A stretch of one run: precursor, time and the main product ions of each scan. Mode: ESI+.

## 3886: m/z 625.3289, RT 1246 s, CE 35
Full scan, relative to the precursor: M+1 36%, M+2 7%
{"peakList": [[608.3630, 3508], [607.4080, 9999], [590.3632, 360], [589.3313, 303], [579.4185, 265], [496.4225, 256], [470.2695, 758], [397.2877, 707], [324.1569, 240], [284.1206, 372], [267.1404, 341], [249.1009, 229], [242.1392, 356], [229.1180, 231]]}

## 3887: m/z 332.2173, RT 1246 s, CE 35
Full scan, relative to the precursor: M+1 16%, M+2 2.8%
{"peakList": [[322.7231, 207], [314.1895, 7709], [243.0442, 311], [227.0164, 442], [213.0237, 9999], [199.2044, 351], [185.0905, 850]]}

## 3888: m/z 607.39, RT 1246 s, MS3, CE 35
{"peakList": [[590.3588, 5424], [589.3430, 9999], [579.4965, 1191], [571.5306, 612], [563.5693, 638], [562.4590, 1203], [561.4880, 2749], [545.6030, 475], [452.1701, 405], [397.2614, 3286], [379.3879, 437], [341.2556, 362], [324.0061, 1114], [296.2421, 709], [284.0853, 1811], [267.1102, 2115], [266.1227, 746], [249.1674, 1166], [248.0806, 1177], [242.2792, 861], [220.9825, 344], [220.1914, 565]]}

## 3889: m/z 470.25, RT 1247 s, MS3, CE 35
{"peakList": [[453.0439, 379], [452.2337, 9999], [425.2859, 965], [424.2625, 208], [407.4472, 460], [369.2343, 483], [357.1234, 2832], [342.1542, 4160], [339.4017, 1848], [324.1793, 1946], [295.9088, 1034], [260.1299, 300], [242.2207, 5644], [228.9316, 2243], [201.2694, 391], [182.9659, 597], [123.5075, 536]]}

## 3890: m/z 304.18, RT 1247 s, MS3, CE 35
{"peakList": [[296.0255, 1940], [295.3645, 399], [284.1288, 9999], [267.2210, 1489], [266.2042, 602], [242.2025, 379], [211.0071, 2102], [199.1145, 1025], [183.1340, 567], [156.0695, 1186]]}

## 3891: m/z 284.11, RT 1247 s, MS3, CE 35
{"peakList": [[267.1177, 9999], [266.0642, 4790], [249.1182, 342], [247.9975, 411]]}

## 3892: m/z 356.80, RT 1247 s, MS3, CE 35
{"peakList": [[348.8957, 215], [348.1252, 9999], [341.2872, 525], [340.4384, 246], [339.7951, 2849], [339.1915, 1341], [336.2384, 214], [334.3826, 1739], [330.7853, 965], [325.5867, 294], [316.8355, 210], [292.2921, 840], [283.6247, 440], [275.2569, 406], [244.1442, 2788], [227.1327, 2302], [199.1447, 1493], [147.0379, 801]]}

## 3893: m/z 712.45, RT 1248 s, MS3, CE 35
{"peakList": [[695.4254, 2707], [694.3682, 1074], [677.5723, 212], [676.7629, 325], [625.4597, 413], [615.5226, 294], [566.4954, 511], [549.4775, 211], [548.1218, 324], [531.4973, 263], [486.3050, 2313], [469.3245, 9999], [452.2932, 1752], [451.3352, 2470], [434.2109, 447], [358.3417, 341], [355.2189, 390], [354.1548, 806], [340.2049, 543], [337.3239, 282], [336.4702, 346], [244.1500, 386]]}

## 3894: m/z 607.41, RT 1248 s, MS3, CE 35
{"peakList": [[590.3549, 7221], [589.3253, 9999], [579.5152, 1333], [571.3818, 726], [563.5245, 699], [562.3805, 1203], [561.3654, 2846], [545.3845, 851], [477.1084, 502], [452.2049, 716], [397.2404, 3440], [351.3397, 515], [341.1114, 485], [324.1140, 1240], [296.0831, 969], [284.2485, 817], [267.1849, 2138], [266.2250, 1285], [249.1705, 1621], [248.0268, 867], [242.1404, 884], [220.0400, 623]]}

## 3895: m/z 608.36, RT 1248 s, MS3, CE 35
{"peakList": [[591.3829, 2412], [590.3593, 9999], [589.3593, 7026], [580.4638, 908], [579.3210, 506], [572.4976, 511], [563.3348, 599], [562.4009, 2047], [561.4028, 2632], [545.4245, 609], [477.2704, 616], [397.3109, 2428], [362.3255, 768], [341.0696, 536], [324.1165, 907], [284.0911, 1485], [268.0959, 566], [267.1597, 3518], [266.2002, 1463], [249.1432, 1749], [248.1328, 1308], [242.1735, 624]]}

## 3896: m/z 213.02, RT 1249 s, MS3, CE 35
{"peakList": [[185.0348, 9999]]}

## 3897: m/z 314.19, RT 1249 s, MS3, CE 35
{"peakList": [[267.2469, 353], [243.1976, 8647], [229.1729, 1277], [215.1172, 1026], [201.1522, 9999]]}

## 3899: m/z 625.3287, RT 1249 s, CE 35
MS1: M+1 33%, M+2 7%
{"peakList": [[608.2626, 346], [607.3889, 9999], [590.4711, 289], [589.3474, 337], [579.3971, 213], [470.2659, 669], [397.3926, 597], [284.1227, 282], [267.0937, 298], [242.0555, 233]]}

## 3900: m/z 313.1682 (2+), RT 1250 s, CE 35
{"peakList": [[397.3099, 454], [324.0795, 525], [304.1754, 9999], [284.1231, 925], [211.0038, 222]]}

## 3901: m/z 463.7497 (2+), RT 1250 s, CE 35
{"peakList": [[712.4441, 1374], [454.8134, 667], [356.7606, 9999], [215.0995, 249]]}

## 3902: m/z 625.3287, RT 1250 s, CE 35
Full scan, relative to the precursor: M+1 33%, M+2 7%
{"peakList": [[608.3961, 3386], [607.3491, 9999], [590.3984, 319], [589.3456, 273], [579.4129, 200], [470.2635, 720], [397.2521, 784], [324.0749, 249], [284.1249, 349], [267.1917, 381], [249.1277, 254], [242.1359, 277], [229.1308, 208]]}

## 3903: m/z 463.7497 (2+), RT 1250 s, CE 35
{"peakList": [[713.4957, 334], [712.3950, 1133], [454.9552, 726], [356.8832, 9999], [215.1451, 237]]}

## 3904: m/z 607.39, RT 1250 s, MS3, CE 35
{"peakList": [[590.3879, 8149], [589.3215, 9999], [579.4770, 1315], [571.3774, 950], [563.5294, 498], [562.4268, 2746], [561.2882, 3774], [545.4211, 1127], [544.3559, 871], [452.2122, 825], [397.3229, 3935], [348.4664, 483], [341.0873, 747], [324.0335, 1280], [284.1230, 1623], [267.1691, 3928], [266.1208, 2124], [249.1016, 1714], [248.1690, 1108], [242.0818, 619], [221.1810, 496], [220.1196, 1022]]}

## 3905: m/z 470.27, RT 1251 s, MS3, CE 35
{"peakList": [[453.1026, 315], [452.3123, 9999], [442.7477, 975], [425.2073, 884], [399.2575, 406], [357.4243, 1505], [342.4722, 1539], [341.7771, 2505], [324.2097, 5024], [296.5469, 845], [258.2322, 2396], [242.2744, 1416], [240.2798, 1164], [228.9857, 443], [211.1277, 241], [207.9774, 401]]}

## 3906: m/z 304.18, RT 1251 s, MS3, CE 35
{"peakList": [[295.8258, 3017], [284.1516, 9999], [267.2151, 1651], [266.1777, 873], [242.0958, 358], [211.0620, 2396], [199.1226, 644], [183.0978, 542], [156.0439, 1179]]}

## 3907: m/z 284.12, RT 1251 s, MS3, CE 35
{"peakList": [[267.2210, 9999], [266.1043, 3696], [248.9757, 216], [248.1203, 557]]}

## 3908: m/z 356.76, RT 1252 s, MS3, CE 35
{"peakList": [[348.1122, 9999], [341.2802, 205], [340.2808, 252], [339.4686, 3545], [334.2259, 1833], [330.7963, 686], [316.6936, 261], [292.1778, 798], [275.2753, 484], [244.2130, 2308], [227.0244, 2131], [199.1317, 1039], [147.0266, 458]]}

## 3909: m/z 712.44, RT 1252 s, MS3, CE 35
{"peakList": [[695.5984, 1649], [694.9946, 511], [694.3688, 510], [677.4477, 391], [486.4247, 890], [469.3840, 9999], [452.3219, 1266], [451.3887, 1520], [433.3447, 334], [415.2712, 211], [358.1805, 583], [355.3477, 812], [340.3070, 260], [336.2347, 458], [324.1522, 265], [208.0923, 400]]}

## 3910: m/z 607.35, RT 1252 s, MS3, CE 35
{"peakList": [[590.4551, 7787], [589.3333, 9999], [579.4326, 803], [572.3306, 462], [571.4722, 443], [563.5750, 655], [562.3531, 895], [561.4026, 2925], [545.5927, 936], [477.1013, 451], [452.1762, 512], [397.2983, 3662], [348.3228, 529], [324.0764, 1671], [295.9465, 587], [284.2108, 1659], [267.1954, 2384], [266.1742, 1571], [249.1615, 2051], [248.1904, 1676], [242.1090, 771], [221.1519, 595]]}

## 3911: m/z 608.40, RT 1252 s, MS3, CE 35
{"peakList": [[591.4299, 2439], [590.3575, 9999], [589.3897, 5820], [580.3345, 1129], [563.4391, 626], [562.4944, 1380], [561.3620, 2380], [545.4061, 651], [478.4928, 450], [477.1804, 418], [452.2899, 633], [398.3038, 520], [397.2231, 2328], [341.2268, 762], [324.0263, 541], [285.0568, 519], [284.1973, 1089], [267.1660, 3366], [266.1068, 980], [249.1385, 1847], [248.0177, 1058], [242.1096, 981]]}

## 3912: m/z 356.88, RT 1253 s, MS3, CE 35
{"peakList": [[348.8771, 2051], [348.1490, 9999], [341.1286, 405], [339.8878, 3100], [339.1117, 2081], [334.2380, 1878], [331.3181, 342], [330.7148, 1311], [325.5894, 466], [324.1222, 337], [293.2306, 237], [292.2755, 1041], [275.1507, 265], [245.2120, 253], [244.0925, 3950], [226.9951, 2610], [199.1564, 1119], [146.9885, 356]]}

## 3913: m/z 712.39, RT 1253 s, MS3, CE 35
{"peakList": [[695.5714, 1680], [694.8957, 731], [694.1790, 736], [677.2342, 402], [676.4976, 374], [609.4782, 222], [566.4734, 425], [548.4732, 380], [497.1452, 208], [486.2920, 986], [469.3843, 9999], [452.4995, 763], [451.3065, 1700], [358.0894, 1154], [355.2482, 1077], [341.3616, 250], [336.2049, 284], [324.3172, 207], [244.1186, 531], [227.2063, 262]]}

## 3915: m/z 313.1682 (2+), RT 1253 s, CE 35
{"peakList": [[452.1866, 246], [397.2890, 408], [324.1165, 476], [304.2211, 9999], [284.0960, 770], [211.0609, 257]]}

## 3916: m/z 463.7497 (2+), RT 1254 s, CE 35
{"peakList": [[712.5475, 1423], [454.8712, 687], [356.7746, 9999], [215.0789, 272]]}

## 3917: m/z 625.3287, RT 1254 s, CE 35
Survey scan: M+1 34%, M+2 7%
{"peakList": [[608.4069, 3322], [607.4178, 9999], [590.3753, 305], [589.3536, 303], [579.4021, 204], [496.3781, 205], [470.2506, 750], [397.2919, 680], [324.0981, 245], [284.1575, 337], [267.1642, 346], [266.2637, 205], [249.0878, 222], [242.2090, 269]]}

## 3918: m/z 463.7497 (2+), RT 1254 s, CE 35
{"peakList": [[713.4523, 312], [712.4167, 1113], [455.1566, 593], [356.8858, 9999]]}

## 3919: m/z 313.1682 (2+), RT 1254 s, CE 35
{"peakList": [[397.1977, 321], [324.0379, 436], [304.3040, 9999], [284.1630, 768]]}

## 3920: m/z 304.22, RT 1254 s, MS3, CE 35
{"peakList": [[296.3260, 346], [295.6824, 1683], [284.1824, 9999], [267.1714, 1308], [266.2445, 677], [242.1392, 391], [210.8996, 1981], [199.1192, 759], [183.0960, 429], [156.0702, 1456]]}

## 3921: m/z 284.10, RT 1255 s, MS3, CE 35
{"peakList": [[267.1780, 9999], [266.2006, 3921], [249.1901, 257]]}

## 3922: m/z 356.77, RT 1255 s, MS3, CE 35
{"peakList": [[348.7820, 212], [348.1131, 9999], [339.8923, 1858], [339.2321, 2374], [334.2851, 1246], [330.9535, 768], [292.2279, 879], [275.2440, 259], [244.1334, 2827], [227.0610, 2157], [199.0720, 1204], [147.0873, 298]]}

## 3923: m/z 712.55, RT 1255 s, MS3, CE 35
{"peakList": [[695.4586, 3093], [694.5486, 561], [677.4979, 293], [676.3871, 557], [625.4816, 395], [566.3336, 502], [486.3687, 1554], [469.2997, 9999], [452.2160, 662], [451.3614, 2047], [358.1583, 750], [355.2530, 311], [341.2014, 400], [226.9648, 252], [226.2545, 238]]}

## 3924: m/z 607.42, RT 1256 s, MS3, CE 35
{"peakList": [[590.4299, 7074], [589.3865, 9999], [579.4149, 834], [563.4669, 995], [562.3237, 1583], [561.3848, 3149], [545.4931, 1196], [506.2250, 501], [477.2568, 701], [452.2826, 663], [397.2546, 2568], [348.1022, 492], [324.2321, 909], [296.1009, 516], [284.0997, 1787], [267.2024, 2507], [266.1660, 1820], [249.1678, 2258], [248.0764, 1020], [242.0996, 710], [221.1600, 426], [220.1461, 472]]}

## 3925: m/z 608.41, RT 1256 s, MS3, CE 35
{"peakList": [[591.4265, 3786], [590.3604, 9999], [589.3647, 4206], [580.4305, 1242], [572.2963, 903], [563.3557, 1111], [562.3968, 2187], [561.3461, 1385], [545.6524, 496], [495.3450, 444], [477.1293, 618], [398.3195, 1012], [397.3857, 2195], [323.9528, 715], [284.1537, 996], [268.2301, 449], [267.1657, 2361], [266.2563, 1155], [250.2972, 510], [249.1716, 1286], [248.2278, 994], [242.1906, 981]]}

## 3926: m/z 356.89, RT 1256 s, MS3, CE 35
{"peakList": [[348.8535, 1102], [348.1632, 9999], [341.2213, 286], [340.3172, 926], [339.5101, 3100], [334.8790, 349], [334.2216, 1540], [330.7417, 1744], [325.7451, 587], [316.7611, 208], [292.2248, 422], [290.8625, 239], [283.8763, 338], [275.1999, 740], [245.1876, 304], [244.1040, 3435], [227.0908, 1770], [199.1461, 1671], [146.9828, 310]]}

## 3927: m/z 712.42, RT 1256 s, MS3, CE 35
{"peakList": [[695.4832, 2326], [694.4583, 900], [677.5917, 439], [659.0811, 200], [625.5337, 498], [566.4829, 222], [549.3083, 251], [548.2725, 597], [486.3863, 1819], [469.2842, 9999], [452.2462, 788], [451.3151, 2059], [433.9828, 254], [425.0669, 229], [415.4147, 252], [358.2501, 1341], [355.3548, 1009], [340.0487, 266], [324.3386, 684], [244.1936, 505], [243.3271, 337]]}

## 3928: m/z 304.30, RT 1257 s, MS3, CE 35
{"peakList": [[295.9049, 2223], [285.1449, 524], [284.1440, 9999], [267.1443, 1651], [266.1659, 468], [242.1807, 356], [210.9839, 2467], [199.1054, 977], [183.1244, 504], [156.0850, 1267]]}

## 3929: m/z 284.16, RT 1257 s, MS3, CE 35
{"peakList": [[267.1009, 9999], [266.1691, 4992], [249.4452, 255], [248.2402, 403]]}

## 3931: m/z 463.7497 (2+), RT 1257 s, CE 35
{"peakList": [[713.4415, 301], [712.4371, 1122], [454.9734, 678], [356.9020, 9999], [214.9845, 225]]}

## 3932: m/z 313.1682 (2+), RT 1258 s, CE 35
{"peakList": [[397.2437, 308], [324.0538, 422], [304.2673, 9999], [284.2328, 664]]}

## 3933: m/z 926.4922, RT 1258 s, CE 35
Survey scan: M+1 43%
{"peakList": [[909.4451, 1636], [908.5552, 4467], [891.5795, 310], [882.4672, 435], [780.4639, 607], [712.4969, 8075], [695.5358, 471], [683.4420, 9999], [666.3624, 1501], [665.3727, 6576], [648.4393, 513], [647.4402, 1271], [569.3707, 709], [568.5989, 264], [566.4039, 382], [551.2477, 683], [486.4789, 294], [469.2964, 1701], [452.1089, 300], [451.3184, 1028], [358.2594, 352], [355.1578, 1165]]}

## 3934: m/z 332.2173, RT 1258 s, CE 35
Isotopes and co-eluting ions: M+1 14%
{"peakList": [[322.8272, 407], [314.2467, 7123], [243.1178, 352], [226.9906, 545], [213.1003, 9999], [198.9955, 201], [185.1064, 949]]}

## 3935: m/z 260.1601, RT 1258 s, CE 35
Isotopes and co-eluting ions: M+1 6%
{"peakList": [[243.0830, 8349], [242.1492, 9999], [142.0401, 260]]}

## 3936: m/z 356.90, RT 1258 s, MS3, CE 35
{"peakList": [[348.3379, 9999], [341.4174, 240], [340.5507, 287], [339.5321, 4624], [334.8582, 226], [334.1884, 1105], [331.2731, 292], [330.6680, 328], [325.5000, 229], [316.8502, 358], [292.6078, 837], [283.6345, 205], [275.1667, 596], [244.1858, 3479], [228.1282, 253], [227.0956, 2033], [199.1067, 1372], [146.9835, 346], [129.2532, 280]]}

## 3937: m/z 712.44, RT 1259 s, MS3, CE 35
{"peakList": [[695.3105, 1423], [694.2847, 395], [548.6533, 309], [486.3157, 856], [469.3696, 9999], [452.3799, 710], [451.3815, 1695], [358.3050, 952], [355.4598, 892], [354.2360, 494], [336.3443, 275], [244.1786, 527], [208.3702, 221]]}

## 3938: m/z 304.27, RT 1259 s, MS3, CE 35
{"peakList": [[295.9203, 2101], [285.2509, 337], [284.1262, 9999], [267.1943, 1322], [266.1784, 608], [242.1420, 342], [211.0336, 2243], [199.0460, 1072], [183.1895, 366], [155.9744, 800]]}

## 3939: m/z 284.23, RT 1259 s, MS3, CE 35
{"peakList": [[267.1978, 9999], [266.2172, 4353], [248.1768, 485]]}

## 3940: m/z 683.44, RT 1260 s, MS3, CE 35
{"peakList": [[666.2697, 643], [665.4186, 9999], [647.4560, 1394], [568.4759, 503], [452.2581, 235], [451.3245, 1515]]}

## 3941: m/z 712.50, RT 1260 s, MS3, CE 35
{"peakList": [[695.5898, 464], [694.7181, 291], [677.3170, 825], [626.2311, 289], [625.6254, 224], [595.3898, 245], [579.5687, 329], [566.5677, 882], [486.3042, 898], [483.0816, 397], [469.4061, 9999], [452.1925, 1431], [451.3303, 2512], [417.2346, 263], [358.2966, 203], [355.3609, 1452], [354.3411, 304], [340.5554, 479], [324.1522, 238], [300.2823, 229], [268.3773, 276], [244.0220, 264]]}

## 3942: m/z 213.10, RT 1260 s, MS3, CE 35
{"peakList": [[185.1642, 9999], [184.5254, 1028], [125.3995, 234]]}

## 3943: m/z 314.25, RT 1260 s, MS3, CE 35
{"peakList": [[296.3447, 363], [245.1188, 202], [243.2141, 6918], [229.2966, 719], [215.1652, 627], [213.0376, 550], [201.1538, 9999], [199.2343, 223]]}

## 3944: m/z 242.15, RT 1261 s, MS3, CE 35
{"peakList": [[223.9960, 509], [196.0705, 9999], [128.9540, 493], [82.9857, 775]]}

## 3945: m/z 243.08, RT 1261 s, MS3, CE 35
{"peakList": [[225.0706, 6249], [196.9748, 9999], [132.0008, 900]]}

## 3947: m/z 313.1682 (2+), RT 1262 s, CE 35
{"peakList": [[397.2732, 323], [324.0319, 443], [304.2756, 9999], [284.1331, 723]]}

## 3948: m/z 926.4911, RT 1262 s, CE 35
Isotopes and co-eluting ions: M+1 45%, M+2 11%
{"peakList": [[909.4749, 2434], [908.4958, 4367], [891.5435, 356], [882.4288, 236], [780.4869, 547], [712.4683, 9023], [695.3928, 547], [683.4854, 9999], [666.4094, 2136], [665.4130, 7485], [648.4339, 618], [647.3893, 1261], [569.3736, 756], [568.6899, 548], [566.4883, 299], [551.5416, 415], [486.4722, 444], [469.3732, 1594], [452.3170, 407], [451.3840, 626], [441.2567, 307], [355.2947, 1550]]}

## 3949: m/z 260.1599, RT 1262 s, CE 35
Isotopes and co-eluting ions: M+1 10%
{"peakList": [[243.1921, 8378], [242.1393, 9999], [142.0963, 254]]}

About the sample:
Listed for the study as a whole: food metagenome, blank sample
Instrument: LTQ-FT (Thermo Fisher Scientific)
This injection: food: Natto; organism: food metagenome
Title: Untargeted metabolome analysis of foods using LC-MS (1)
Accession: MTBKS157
